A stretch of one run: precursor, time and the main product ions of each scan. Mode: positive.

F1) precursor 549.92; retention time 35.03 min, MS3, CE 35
masses: [226.1299, 423.3228, 450.4201, 487.4122, 528.9980, 532.0776, 534.4755, 538.0355, 538.7784, 540.7336]
heights: [31, 20, 23, 28, 31, 21, 30, 100, 29, 42]

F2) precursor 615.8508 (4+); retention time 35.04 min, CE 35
masses: [555.0780, 576.2971, 583.3900, 600.3841, 701.6480, 739.8091, 777.5512, 1965.2509, 1979.6980, 1997.4828]
heights: [21, 8, 100, 16, 7, 61, 37, 10, 12, 8]

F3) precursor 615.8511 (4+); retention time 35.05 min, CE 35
masses: [549.9485, 555.0115, 572.0334, 576.2191, 583.2695, 600.3205, 701.7463, 739.7184, 777.3948, 1983.1852]
heights: [7, 26, 6, 8, 100, 14, 7, 68, 55, 12]

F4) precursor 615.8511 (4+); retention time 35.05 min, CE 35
masses: [555.1961, 571.9276, 576.4892, 583.4693, 600.4009, 739.4162, 740.0333, 777.5936, 1970.2975, 1995.7430]
heights: [23, 4, 10, 100, 11, 19, 40, 40, 6, 8]

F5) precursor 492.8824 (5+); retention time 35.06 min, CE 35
masses: [412.6758, 437.4604, 465.7242, 549.9557, 555.1091, 576.3990, 578.9653, 583.3099, 739.7532, 1988.1337]
heights: [9, 29, 13, 27, 28, 6, 8, 100, 29, 9]

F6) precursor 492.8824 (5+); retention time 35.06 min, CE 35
masses: [412.6537, 437.3934, 465.7131, 480.3339, 549.9131, 555.0474, 578.8597, 583.2812, 715.3896, 739.6436]
heights: [12, 23, 12, 7, 33, 19, 6, 100, 7, 25]

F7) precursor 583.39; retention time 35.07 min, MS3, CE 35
masses: [387.8044, 431.7941, 501.3549, 506.8797, 519.5612, 520.5757, 544.3604, 550.0549, 555.2193, 571.3286]
heights: [11, 58, 16, 44, 100, 12, 16, 58, 17, 17]

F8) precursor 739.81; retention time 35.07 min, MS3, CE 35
masses: [647.4671, 658.8823, 692.5994, 695.5412, 696.2393, 701.7874, 718.9219, 724.9479, 728.0935, 730.7026]
heights: [27, 20, 19, 21, 31, 95, 17, 33, 100, 25]

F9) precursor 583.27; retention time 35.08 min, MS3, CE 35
masses: [426.2589, 431.8389, 500.9489, 506.9469, 510.7504, 519.4888, 549.8821, 554.9836, 567.5245, 571.7117]
heights: [21, 55, 12, 18, 13, 100, 48, 20, 14, 24]

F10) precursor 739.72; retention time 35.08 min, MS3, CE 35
masses: [582.8453, 647.0489, 658.5980, 695.5840, 702.0380, 706.7758, 724.3651, 725.0264, 728.0048, 730.6068]
heights: [30, 81, 100, 41, 79, 53, 31, 59, 93, 32]

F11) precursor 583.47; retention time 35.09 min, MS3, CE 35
masses: [431.8491, 432.4797, 506.7239, 510.6477, 519.5271, 520.4985, 549.9871, 554.9241, 571.2602, 573.7269]
heights: [71, 15, 32, 15, 100, 15, 40, 23, 13, 18]

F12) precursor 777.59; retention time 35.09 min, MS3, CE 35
masses: [614.5775, 701.3653, 733.9514, 740.2148, 744.6585, 757.1634, 762.6785, 763.4601, 765.6992, 766.5983]
heights: [15, 14, 26, 41, 41, 37, 36, 12, 100, 25]

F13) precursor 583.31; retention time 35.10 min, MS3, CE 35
masses: [388.0217, 431.9183, 501.5378, 507.0500, 519.4027, 549.9800, 550.8309, 555.1496, 571.7020, 574.0623]
heights: [21, 38, 21, 59, 100, 49, 23, 46, 34, 27]

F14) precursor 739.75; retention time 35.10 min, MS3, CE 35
masses: [583.0706, 644.0636, 647.2997, 669.4074, 697.7153, 701.6282, 718.8752, 728.4893, 729.4993, 730.8144]
heights: [14, 11, 33, 14, 17, 40, 13, 100, 11, 19]

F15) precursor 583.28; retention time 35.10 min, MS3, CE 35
masses: [431.7539, 506.9282, 519.4692, 550.2075, 554.9899, 567.6256, 571.5964, 572.2246, 573.4027, 574.6705]
heights: [74, 29, 100, 48, 78, 34, 41, 42, 39, 45]

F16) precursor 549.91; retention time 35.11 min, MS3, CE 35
masses: [469.3908, 498.2171, 500.9139, 506.8399, 511.7619, 519.2766, 529.5502, 534.4981, 538.0986, 540.5413]
heights: [22, 32, 28, 25, 23, 18, 26, 20, 100, 58]

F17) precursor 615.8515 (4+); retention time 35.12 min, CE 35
masses: [555.1192, 576.3914, 582.7949, 583.4201, 600.4254, 701.6642, 739.8024, 777.5541, 1910.8995, 1996.1715]
heights: [21, 11, 7, 100, 15, 8, 74, 45, 6, 9]

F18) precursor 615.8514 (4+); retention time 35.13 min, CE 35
masses: [555.0569, 576.2597, 578.8474, 583.2809, 600.3697, 658.6275, 701.8061, 739.6920, 777.4020, 1987.3748]
heights: [22, 7, 5, 100, 19, 8, 5, 64, 42, 5]

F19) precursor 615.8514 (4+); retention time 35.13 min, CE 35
masses: [555.1551, 576.4157, 579.0522, 583.4880, 600.4324, 739.2864, 739.8945, 777.6487, 1996.6639, 1999.6163]
heights: [18, 10, 6, 100, 11, 6, 68, 45, 14, 12]

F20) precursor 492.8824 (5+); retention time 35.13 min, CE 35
masses: [412.7087, 437.4262, 465.7516, 549.9157, 555.0943, 576.3904, 578.9856, 583.3378, 739.8035, 1976.2352]
heights: [6, 24, 10, 30, 24, 7, 7, 100, 32, 7]

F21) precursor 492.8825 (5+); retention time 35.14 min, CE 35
masses: [412.7493, 437.3887, 465.6423, 549.9831, 555.0618, 583.2886, 715.3887, 739.7004, 1984.1564, 1991.9856]
heights: [8, 17, 10, 35, 26, 100, 7, 28, 28, 7]

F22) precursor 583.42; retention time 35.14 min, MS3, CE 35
masses: [431.7975, 464.1266, 506.8842, 519.3272, 520.0288, 550.0672, 550.9398, 571.2248, 572.0294, 573.9774]
heights: [98, 15, 59, 100, 57, 70, 21, 19, 30, 16]

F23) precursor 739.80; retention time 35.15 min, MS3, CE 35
masses: [620.7272, 647.2341, 652.7921, 658.5283, 696.1083, 696.7578, 701.6204, 702.2454, 728.1397, 730.2510]
heights: [34, 60, 20, 25, 27, 22, 86, 27, 100, 23]

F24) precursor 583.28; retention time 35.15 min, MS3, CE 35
masses: [426.3384, 431.8759, 501.3801, 506.8397, 510.8618, 519.4998, 526.3421, 549.9285, 555.0222, 571.4404]
heights: [14, 73, 20, 50, 23, 100, 14, 47, 17, 14]

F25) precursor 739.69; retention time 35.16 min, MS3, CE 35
masses: [646.6877, 647.3148, 658.8033, 662.4656, 663.7422, 695.9490, 701.8723, 713.9659, 724.8830, 728.3199]
heights: [16, 49, 34, 15, 28, 22, 100, 16, 20, 56]

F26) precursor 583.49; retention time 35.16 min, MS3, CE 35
masses: [365.5905, 431.7873, 489.3784, 507.0448, 519.4373, 520.1767, 548.5505, 550.0767, 571.6127, 573.8125]
heights: [18, 65, 12, 73, 100, 52, 29, 75, 47, 22]

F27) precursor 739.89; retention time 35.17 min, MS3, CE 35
masses: [647.2024, 658.7429, 696.4863, 701.6111, 702.5310, 722.2573, 724.4597, 728.1434, 728.9341, 730.6308]
heights: [65, 77, 23, 100, 31, 33, 24, 99, 24, 24]

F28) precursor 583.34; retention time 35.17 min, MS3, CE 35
masses: [426.5151, 431.8672, 506.9493, 510.8026, 519.4868, 550.0606, 555.1442, 558.8109, 571.4051, 572.3768]
heights: [13, 49, 24, 15, 100, 33, 42, 28, 14, 24]

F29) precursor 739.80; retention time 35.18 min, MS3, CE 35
masses: [489.0766, 620.8585, 658.4360, 677.6262, 696.0554, 705.2577, 714.0038, 728.1741, 729.0552, 730.8377]
heights: [21, 50, 56, 19, 24, 17, 19, 100, 37, 20]

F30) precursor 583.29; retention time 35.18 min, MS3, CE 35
masses: [426.1912, 431.8590, 506.8076, 519.4687, 526.3154, 549.8712, 550.9182, 555.1011, 572.1194, 574.1456]
heights: [26, 70, 47, 100, 29, 25, 33, 43, 63, 34]

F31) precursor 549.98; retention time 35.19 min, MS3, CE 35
masses: [481.8521, 493.2531, 497.8824, 500.4254, 512.0959, 532.4608, 538.1355, 539.1397, 540.4519, 544.1932]
heights: [29, 36, 15, 14, 25, 14, 100, 18, 64, 17]

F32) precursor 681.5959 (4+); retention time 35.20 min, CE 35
masses: [606.4990, 668.4871, 673.0596, 715.2028, 721.3430, 810.1513, 813.0389, 850.6340, 1990.2081, 1997.0228]
heights: [23, 48, 44, 30, 25, 100, 41, 50, 37, 22]

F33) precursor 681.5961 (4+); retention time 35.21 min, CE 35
masses: [563.4060, 606.5904, 668.7145, 672.9277, 715.3378, 810.1895, 813.0835, 850.7653, 966.8528, 1999.5797]
heights: [24, 24, 33, 67, 43, 100, 41, 45, 21, 88]

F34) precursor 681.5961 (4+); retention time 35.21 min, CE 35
masses: [563.5139, 668.4951, 672.8657, 715.1459, 721.3494, 810.1110, 812.8714, 850.6021, 1966.3718, 1995.5330]
heights: [25, 45, 52, 34, 28, 100, 38, 37, 36, 26]

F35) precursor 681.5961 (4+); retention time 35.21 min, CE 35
masses: [606.5579, 668.6888, 673.0394, 715.4233, 721.3809, 809.9904, 810.7043, 813.1585, 851.0062, 1980.3351]
heights: [34, 49, 61, 49, 23, 45, 67, 49, 49, 100]

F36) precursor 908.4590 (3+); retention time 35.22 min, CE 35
masses: [710.7061, 746.0997, 792.5698, 810.1757, 1105.6033, 1106.5940, 1128.3533, 1917.6886, 1945.7367, 1966.3469]
heights: [28, 19, 18, 100, 83, 31, 63, 18, 22, 17]

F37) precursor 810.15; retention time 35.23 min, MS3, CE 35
masses: [584.4296, 646.0975, 696.9851, 697.6164, 710.6318, 746.2669, 753.5063, 791.9670, 796.1498, 801.1221]
heights: [39, 41, 100, 26, 95, 62, 38, 20, 31, 44]

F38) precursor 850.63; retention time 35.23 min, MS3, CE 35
masses: [549.0067, 654.5939, 704.1073, 784.2927, 800.9108, 809.2806, 810.0434, 813.5665, 826.8193, 838.9478]
heights: [34, 50, 30, 100, 35, 39, 98, 56, 31, 42]

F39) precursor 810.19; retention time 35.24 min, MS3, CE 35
masses: [671.1841, 688.2998, 696.7975, 697.4248, 732.7972, 745.1012, 753.7202, 767.8149, 779.2764, 801.4905]
heights: [21, 48, 100, 29, 16, 21, 30, 67, 22, 17]

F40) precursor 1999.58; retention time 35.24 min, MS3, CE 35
masses: [1834.4744, 1891.7124, 1948.1687, 1955.8049, 1958.7849, 1982.9631, 1987.6687, 1988.7668, 1991.3713, 1993.3623]
heights: [50, 54, 44, 45, 64, 100, 33, 34, 77, 33]

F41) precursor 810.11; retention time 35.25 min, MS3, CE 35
masses: [631.9102, 680.5690, 697.0438, 710.6714, 731.6042, 745.7111, 765.8549, 767.7411, 791.9654, 801.1568]
heights: [20, 28, 100, 47, 28, 34, 23, 22, 24, 42]

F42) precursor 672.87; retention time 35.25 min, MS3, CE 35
masses: [215.2626, 536.0854, 563.3950, 576.0883, 584.1909, 616.2435, 618.3263, 621.1993, 626.6171, 644.5206]
heights: [21, 35, 16, 50, 25, 53, 24, 21, 54, 100]

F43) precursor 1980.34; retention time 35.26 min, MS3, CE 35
masses: [1894.4126, 1905.4456, 1930.6172, 1940.0715, 1950.2346, 1965.7373, 1966.9116, 1973.4163, 1974.1650, 1978.3962]
heights: [92, 40, 43, 24, 31, 25, 31, 41, 34, 100]

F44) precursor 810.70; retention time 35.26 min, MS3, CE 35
masses: [646.8017, 688.4915, 696.8361, 697.5499, 711.0112, 745.9545, 753.5994, 793.1696, 796.2651, 800.9263]
heights: [21, 21, 78, 37, 36, 100, 30, 48, 57, 76]

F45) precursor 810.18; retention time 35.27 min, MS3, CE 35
masses: [640.0674, 659.0376, 680.4687, 688.7774, 696.6260, 702.7416, 710.6819, 746.1219, 792.8575, 800.9603]
heights: [100, 44, 52, 61, 54, 54, 42, 50, 51, 81]

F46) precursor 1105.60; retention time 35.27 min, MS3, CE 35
masses: [573.4503, 671.4044, 792.5002, 818.4240, 907.7844, 913.7383, 1043.5564, 1061.3041, 1087.5769, 1088.6274]
heights: [5, 5, 100, 5, 10, 5, 17, 11, 20, 23]

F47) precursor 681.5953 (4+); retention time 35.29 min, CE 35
masses: [563.5494, 606.6036, 668.6448, 672.9390, 715.2884, 721.4737, 810.1956, 812.9538, 850.8226, 1989.5460]
heights: [25, 27, 54, 42, 33, 27, 100, 32, 36, 38]

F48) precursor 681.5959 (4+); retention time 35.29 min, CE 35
masses: [606.5507, 668.6100, 672.9487, 715.1628, 809.9439, 810.6518, 812.9617, 850.7749, 1914.2928, 1938.4387]
heights: [53, 89, 86, 47, 100, 89, 46, 74, 57, 48]

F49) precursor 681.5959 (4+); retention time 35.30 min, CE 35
masses: [563.4777, 668.5616, 672.8420, 715.0663, 721.5741, 810.1359, 812.9348, 850.6180, 1952.4098, 1955.5227]
heights: [24, 40, 35, 30, 22, 100, 64, 33, 42, 44]

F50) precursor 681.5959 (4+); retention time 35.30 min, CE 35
masses: [606.6641, 673.0208, 715.4003, 721.4621, 809.9840, 810.7132, 813.0785, 850.8902, 1963.8884, 1968.1500]
heights: [45, 100, 45, 32, 76, 100, 58, 66, 47, 47]

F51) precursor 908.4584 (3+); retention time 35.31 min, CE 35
masses: [746.0845, 810.2056, 1064.2782, 1105.5989, 1106.6927, 1128.3077, 1934.6720, 1973.3977, 1989.2855, 1993.9017]
heights: [33, 100, 24, 62, 31, 41, 42, 20, 21, 45]

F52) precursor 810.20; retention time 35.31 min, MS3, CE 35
masses: [680.4071, 688.6312, 696.8680, 697.5365, 710.5444, 711.2873, 744.4559, 754.6033, 792.7485, 801.6026]
heights: [22, 46, 100, 23, 41, 39, 24, 24, 61, 22]

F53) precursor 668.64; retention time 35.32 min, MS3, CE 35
masses: [385.3729, 452.2735, 540.2662, 584.1400, 604.3046, 624.8650, 630.8298, 640.3599, 645.8052, 653.9156]
heights: [32, 100, 35, 54, 20, 62, 86, 100, 37, 97]

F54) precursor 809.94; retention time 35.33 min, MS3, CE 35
masses: [575.4697, 689.5403, 697.2176, 737.4037, 742.0566, 748.2633, 767.4927, 783.9055, 792.5185, 796.0871]
heights: [15, 15, 68, 22, 24, 20, 16, 15, 100, 53]

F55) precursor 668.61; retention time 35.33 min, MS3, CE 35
masses: [437.3150, 575.8976, 588.4357, 593.4089, 602.2151, 625.2458, 631.9244, 633.8497, 636.4113, 644.9390]
heights: [16, 46, 30, 15, 22, 25, 92, 15, 100, 57]

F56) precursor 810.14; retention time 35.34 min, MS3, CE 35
masses: [552.2155, 566.3415, 639.3665, 659.2025, 687.9047, 697.0040, 710.4404, 735.8277, 746.3156, 750.1516]
heights: [34, 41, 49, 58, 68, 71, 100, 47, 88, 42]

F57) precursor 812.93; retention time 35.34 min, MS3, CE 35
masses: [467.3294, 540.5120, 681.3156, 696.9601, 737.5911, 749.4681, 761.2960, 775.9066, 780.3227, 801.4716]
heights: [17, 46, 31, 28, 83, 68, 29, 100, 89, 16]

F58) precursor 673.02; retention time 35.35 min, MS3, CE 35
masses: [438.8331, 535.7546, 563.5963, 564.7868, 583.8494, 616.8614, 619.9312, 626.6793, 627.4769, 646.6821]
heights: [49, 100, 43, 42, 55, 76, 48, 58, 53, 50]

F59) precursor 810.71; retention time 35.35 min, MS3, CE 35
masses: [645.9952, 653.0662, 697.1497, 698.1033, 739.5112, 745.5305, 753.9378, 788.0112, 792.5389, 800.9575]
heights: [44, 47, 100, 55, 31, 33, 46, 39, 61, 58]

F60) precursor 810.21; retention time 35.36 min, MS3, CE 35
masses: [469.4486, 555.5359, 632.0081, 666.5988, 681.4929, 694.2941, 697.1064, 711.1041, 792.4771, 802.2245]
heights: [37, 27, 79, 86, 74, 31, 49, 37, 37, 100]

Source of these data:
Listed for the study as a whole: food metagenome, blank sample
Instrument: LTQ-FT (Thermo Fisher Scientific)
Sample: organism: food metagenome; food: Liquid milk
Data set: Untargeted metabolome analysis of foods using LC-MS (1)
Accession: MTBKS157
